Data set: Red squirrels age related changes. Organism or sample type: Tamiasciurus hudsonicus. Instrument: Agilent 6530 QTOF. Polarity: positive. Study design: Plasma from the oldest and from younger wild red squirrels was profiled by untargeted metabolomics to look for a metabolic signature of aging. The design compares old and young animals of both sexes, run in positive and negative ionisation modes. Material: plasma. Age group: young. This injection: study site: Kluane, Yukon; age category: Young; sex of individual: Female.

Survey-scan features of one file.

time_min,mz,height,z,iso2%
19.02,353.231,2.3e4,1,-
19.03,249.183,3.9e4,1,-
19.03,191.180,2.0e4,1,-
19.04,477.300,2.5e4,1,-
19.18,370.296,2.3e4,1,7
19.22,343.295,2.2e4,1,-
19.28,249.183,2.8e4,1,-
19.43,418.318,4.7e5,1,4
19.43,440.298,2.3e4,1,6
19.44,400.307,2.2e4,1,-
19.47,411.179,2.7e5,1,4
19.47,307.155,5.0e4,1,-
19.47,299.201,3.3e4,1,5
19.47,389.197,2.2e4,1,-
19.48,634.416,4.0e4,1,8
19.48,997.375,2.0e4,-,-
19.48,997.515,2.3e4,-,-
19.48,969.497,2.3e4,-,-
19.49,969.357,2.9e4,-,-
19.49,848.187,2.0e4,-,-
19.50,968.934,2.4e4,-,-
19.51,969.216,3.5e4,-,-
19.52,969.074,3.3e4,-,-
19.58,335.224,2.2e4,1,-
19.63,303.157,6.2e4,1,3
19.69,445.332,6.7e4,1,7
19.69,503.335,5.0e4,1,6
19.73,606.343,4.1e4,1,11
19.77,331.190,2.0e4,1,-
19.87,261.147,3.5e4,1,-
19.88,606.343,3.4e4,1,13
19.95,303.158,2.2e4,1,-
20.02,371.205,6.8e4,1,-
20.03,481.354,5.2e5,1,6
20.03,503.336,1.7e5,1,7
20.03,983.680,1.2e5,1,22
20.03,851.549,3.0e4,1,17
20.03,961.698,2.0e4,1,25
20.19,432.332,3.6e4,1,6
20.20,281.173,2.7e4,1,-
20.25,335.220,1.0e5,1,-
20.25,263.162,5.9e4,1,-
20.30,225.149,2.6e4,1,-
20.41,337.236,3.6e4,1,-
20.42,409.220,3.4e4,1,-
20.54,421.221,4.5e4,1,-
20.80,301.142,3.9e4,1,-
20.86,289.155,5.1e4,1,-
20.86,267.172,4.6e4,1,-
20.87,446.348,3.8e4,1,6
20.89,339.251,8.0e4,1,3
20.92,935.024,5.5e4,-,-
20.92,935.271,3.9e4,-,-
20.97,301.142,4.6e4,1,3
21.03,315.197,2.8e4,1,-
21.03,337.178,2.4e4,1,-
21.04,337.232,3.2e4,1,-
21.11,403.247,2.0e4,1,-
21.16,971.040,3.8e4,-,-
21.17,971.184,2.7e4,-,-
21.18,970.697,6.3e4,-,-
21.18,970.934,4.9e4,-,-
21.27,356.281,3.4e4,-,-
21.28,356.278,3.6e4,-,-
21.29,357.205,2.5e4,1,-
21.29,339.251,4.9e4,1,4
21.41,400.343,3.0e4,1,5
21.56,339.194,4.3e4,1,-
21.59,426.359,5.9e4,1,-
21.59,319.225,1.3e5,1,4
21.59,279.232,1.0e5,1,3
21.60,317.209,4.7e4,1,-
21.60,295.226,2.4e4,1,-
21.63,579.423,3.8e4,1,8
21.64,468.310,5.8e4,1,5
21.64,490.291,3.0e4,1,-
21.67,443.242,6.9e4,1,-
21.69,317.209,3.4e4,1,-
21.71,335.220,1.5e5,1,-
21.71,518.325,1.4e5,1,6
21.71,540.307,8.1e4,1,6
21.71,295.227,4.9e4,1,-
21.71,277.216,2.4e4,1,-
21.75,429.297,2.6e4,1,-
21.75,425.232,2.5e4,1,-
21.75,84.960,2.5e4,-,-
21.76,125.986,5.2e4,-,-
21.79,319.225,1.3e5,1,-
21.79,309.204,1.0e5,1,-
21.79,297.243,3.2e4,-,-
21.81,357.279,2.9e4,1,-
21.81,415.285,2.3e4,1,14
21.82,321.241,2.8e5,1,-
21.83,380.257,8.8e4,1,3
21.83,281.247,2.7e4,1,-
21.83,343.221,2.6e4,1,-
21.84,280.159,4.0e4,1,-
21.84,361.236,2.9e4,1,-
21.84,581.439,2.5e4,1,-
21.84,559.458,2.3e4,1,-
